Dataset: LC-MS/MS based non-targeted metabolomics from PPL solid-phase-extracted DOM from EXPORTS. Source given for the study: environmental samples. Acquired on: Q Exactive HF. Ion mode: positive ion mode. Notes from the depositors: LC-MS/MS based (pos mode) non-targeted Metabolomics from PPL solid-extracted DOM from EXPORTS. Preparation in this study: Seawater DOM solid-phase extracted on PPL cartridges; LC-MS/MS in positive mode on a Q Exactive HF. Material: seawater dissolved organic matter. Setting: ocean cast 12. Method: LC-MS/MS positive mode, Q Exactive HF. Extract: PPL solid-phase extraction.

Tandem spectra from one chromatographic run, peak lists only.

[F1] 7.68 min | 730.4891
70.0775, 5
74.0971, 100
117.0648, 5
147.1853, 9
183.1625, 91
185.1594, 13
235.1085, 6

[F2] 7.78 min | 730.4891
74.0971, 100
106.9216, 4
147.1856, 12
183.1624, 65
185.1596, 10
219.0195, 10
220.9500, 4
303.3195, 4

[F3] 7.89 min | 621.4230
53.0237, 3
74.0971, 100
118.0767, 3
147.1860, 11
183.1624, 48
185.1591, 14
218.8383, 13

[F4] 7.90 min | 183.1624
56.9428, 3
57.0707, 8
72.9377, 5
74.0970, 100
81.0705, 4
95.0860, 4
97.9691, 3
98.9845, 3
109.1007, 2
113.9640, 20
118.9675, 3
123.1169, 5
131.9745, 9
141.9588, 5
155.0853, 4
155.9750, 4
159.9453, 4
159.9692, 5
168.0929, 3

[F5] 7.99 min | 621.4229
57.0706, 3
74.0971, 100
102.1389, 3
128.8766, 3
147.1853, 7
183.1623, 47
185.1598, 11
259.8815, 3
530.6595, 3
563.1529, 3

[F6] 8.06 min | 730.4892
57.0319, 3
74.0971, 100
147.1857, 9
183.1624, 81
185.1593, 14
206.9904, 3
218.1418, 15
241.2508, 3
277.7702, 3
303.3124, 4
339.7687, 3
366.4334, 3
403.2962, 4
724.6526, 3

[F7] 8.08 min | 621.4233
74.0971, 100
147.1857, 10
165.0410, 3
168.7990, 3
183.1625, 41
185.1595, 9
202.0780, 3
253.0551, 2
278.7134, 3

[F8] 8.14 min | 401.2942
57.0705, 3
74.0971, 100
147.1856, 3
157.1019, 2
183.1626, 13
303.3315, 4
341.1717, 3

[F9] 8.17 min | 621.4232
74.0971, 100
147.1861, 10
183.1625, 43
185.1593, 9
224.2560, 3
307.2374, 3
352.7478, 3
535.6899, 3
594.3495, 4
621.4161, 12

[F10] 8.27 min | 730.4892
74.0971, 100
109.0066, 3
147.1854, 11
183.1624, 75
185.1597, 16
218.1335, 10
292.2307, 4
303.3288, 6
529.5767, 3

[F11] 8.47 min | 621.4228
50.9340, 2
74.0971, 100
147.1857, 7
183.1623, 45
185.1595, 11
222.1768, 4
332.2318, 2
621.4221, 14

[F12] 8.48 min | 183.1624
57.0706, 11
72.9377, 5
74.0971, 100
81.0707, 3
83.0858, 3
90.9482, 2
95.0860, 4
97.9691, 3
98.9842, 3
109.1015, 2
113.9640, 22
118.9675, 4
131.9746, 12
141.9586, 3
154.9905, 2
155.0856, 4
155.9749, 3
159.9461, 4
159.9695, 5
168.0932, 2

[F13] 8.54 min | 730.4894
74.0971, 100
147.1858, 12
183.1626, 76
185.1594, 15
224.9591, 4
283.0946, 3
292.2299, 6

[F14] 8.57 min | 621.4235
74.0971, 100
147.1856, 9
170.0737, 2
183.1625, 42
185.1598, 9
621.4143, 12

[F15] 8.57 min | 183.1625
56.9429, 3
57.0707, 7
72.9379, 5
74.0971, 100
81.0705, 3
95.0859, 4
97.9692, 3
113.9640, 18
118.9679, 2
131.9747, 10
141.9589, 2
155.0852, 3
159.9457, 3
159.9695, 4
168.0928, 3

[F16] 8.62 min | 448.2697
57.0705, 11
62.8691, 3
74.0971, 100
215.3141, 4
217.6449, 20
303.3268, 6

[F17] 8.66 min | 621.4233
74.0971, 100
105.0709, 2
147.1858, 8
183.1625, 48
185.1595, 13
619.2285, 2

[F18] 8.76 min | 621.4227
74.0971, 100
75.1004, 3
104.0015, 2
147.1855, 10
183.1625, 53
185.1597, 11
224.2295, 4
396.2777, 3

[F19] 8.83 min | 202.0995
57.0706, 23
82.0656, 5
85.0654, 13
118.0421, 100
202.0995, 58

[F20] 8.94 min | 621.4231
57.0704, 2
74.0971, 100
147.1856, 9
183.1625, 37
185.1599, 11
271.8891, 2
303.3299, 3

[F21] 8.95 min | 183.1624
56.9428, 4
57.0706, 10
72.9377, 7
74.0971, 100
81.0703, 3
90.9482, 3
95.0860, 4
97.9693, 3
109.1014, 4
113.9640, 25
118.9680, 3
123.0803, 2
131.9741, 14
141.9587, 3
155.0860, 2
155.9743, 3
159.9457, 3
159.9693, 5
168.0930, 3

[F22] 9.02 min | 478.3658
57.0708, 10
74.0971, 100
219.8025, 14
456.0557, 4

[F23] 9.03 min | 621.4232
57.0708, 2
74.0971, 100
147.1857, 9
172.1381, 2
183.1625, 63
185.1590, 11
218.1258, 6
218.1502, 4
303.3399, 2

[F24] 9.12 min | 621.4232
74.0971, 100
75.1001, 3
132.1183, 3
147.1856, 9
176.9480, 3
183.1624, 55
185.1595, 12
220.0101, 5
220.0322, 8
402.3152, 3

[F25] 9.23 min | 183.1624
56.9429, 4
57.0706, 13
67.0551, 2
71.0498, 3
72.9378, 4
74.0971, 100
81.0707, 2
90.9483, 3
95.0860, 5
98.9847, 2
105.0340, 18
109.1012, 2
113.9640, 22
118.9681, 4
118.9914, 4
123.0813, 3
131.9745, 9
137.0029, 3
137.0965, 3
155.0851, 3
155.9744, 4
159.9695, 5
168.0933, 4

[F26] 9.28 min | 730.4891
53.0038, 2
74.0971, 100
110.9847, 3
147.1855, 14
183.1624, 86
185.1591, 13
224.1425, 3
292.2285, 5
580.0533, 2

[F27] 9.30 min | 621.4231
74.0970, 100
104.9612, 2
119.0145, 3
147.1854, 9
183.1623, 61
185.1596, 11
303.3447, 3

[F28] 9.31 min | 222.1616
102.0880, 5
163.0755, 7
207.1380, 100
222.1625, 59

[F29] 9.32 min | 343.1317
69.0706, 6
81.0706, 8
95.0165, 19
95.0862, 7
107.0860, 6
109.1011, 7
114.0921, 7
119.0858, 7
121.1013, 6
129.0917, 5
159.1166, 6
189.1294, 7
222.1756, 9
227.1445, 7
251.1467, 7
255.1328, 6
297.1862, 10
303.3341, 7
325.2542, 8
343.1319, 100

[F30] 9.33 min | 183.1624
56.9428, 2
57.0341, 3
57.0706, 15
69.0704, 4
71.0497, 2
71.0862, 3
72.9378, 4
74.0971, 100
85.0650, 2
90.9478, 4
91.0548, 3
95.0862, 4
102.9479, 2
105.0337, 18
109.1015, 3
113.9638, 20
118.9676, 6
118.9914, 2
131.9745, 11
137.0021, 3
141.9589, 3
155.0855, 5
155.9752, 4
159.9693, 5
160.0183, 2
168.0937, 4
177.9566, 4

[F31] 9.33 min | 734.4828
59.0500, 6
71.0803, 7
74.0971, 100
147.1862, 10
183.1627, 45
185.1596, 44
188.7727, 7
220.1479, 11
305.1179, 6
496.7290, 6
613.6276, 6

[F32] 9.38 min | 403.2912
71.0864, 2
74.0971, 100
93.0709, 3
183.1615, 7
185.1586, 4
201.9722, 2
258.7318, 3
284.2650, 13
303.9431, 3
306.2398, 3
331.0597, 4
343.1322, 4
375.1696, 13
398.1841, 8

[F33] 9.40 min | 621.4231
57.9795, 2
74.0971, 100
147.1849, 7
183.1623, 42
185.1597, 10
303.3186, 4
476.8479, 2
491.7896, 2
621.4142, 4

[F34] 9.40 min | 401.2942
55.0548, 2
57.0705, 3
74.0971, 100
78.9491, 2
80.9484, 5
109.0647, 2
109.1026, 2
133.1016, 3
147.1866, 3
183.0791, 2
183.1624, 13
327.1573, 2
343.1303, 16
367.3774, 2
383.2238, 3

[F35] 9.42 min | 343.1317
74.0969, 6
77.0058, 9
81.0703, 9
93.0708, 5
93.0946, 5
95.0161, 12
95.0859, 9
143.0851, 4
158.0623, 5
209.1331, 5
225.0914, 5
269.1536, 4
283.1670, 5
293.7216, 4
297.1833, 5
307.2375, 4
343.1318, 100

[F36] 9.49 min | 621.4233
74.0971, 100
75.1002, 2
147.1856, 8
183.1624, 41
185.1606, 10
263.0172, 2
442.9647, 2

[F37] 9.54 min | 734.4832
74.0970, 100
81.0033, 6
102.8866, 6
147.1859, 13
183.1626, 47
185.1597, 48
304.2644, 5

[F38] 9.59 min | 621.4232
57.0706, 2
74.0971, 100
84.0353, 2
135.0754, 2
147.1861, 13
183.1623, 46
185.1592, 11
218.1185, 5
218.1429, 5
303.3110, 2

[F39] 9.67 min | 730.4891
55.9254, 2
74.0971, 100
147.1858, 13
183.1624, 83
185.1597, 16
292.2266, 5
303.3222, 5
401.2910, 3
403.2910, 3
650.4460, 4

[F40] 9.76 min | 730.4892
74.0971, 100
147.1856, 13
183.1624, 83
185.1595, 20
239.9032, 3
292.2293, 4
339.2728, 3
403.2951, 3
408.1659, 3
455.4605, 2
597.6721, 3
605.4232, 5
650.4532, 4
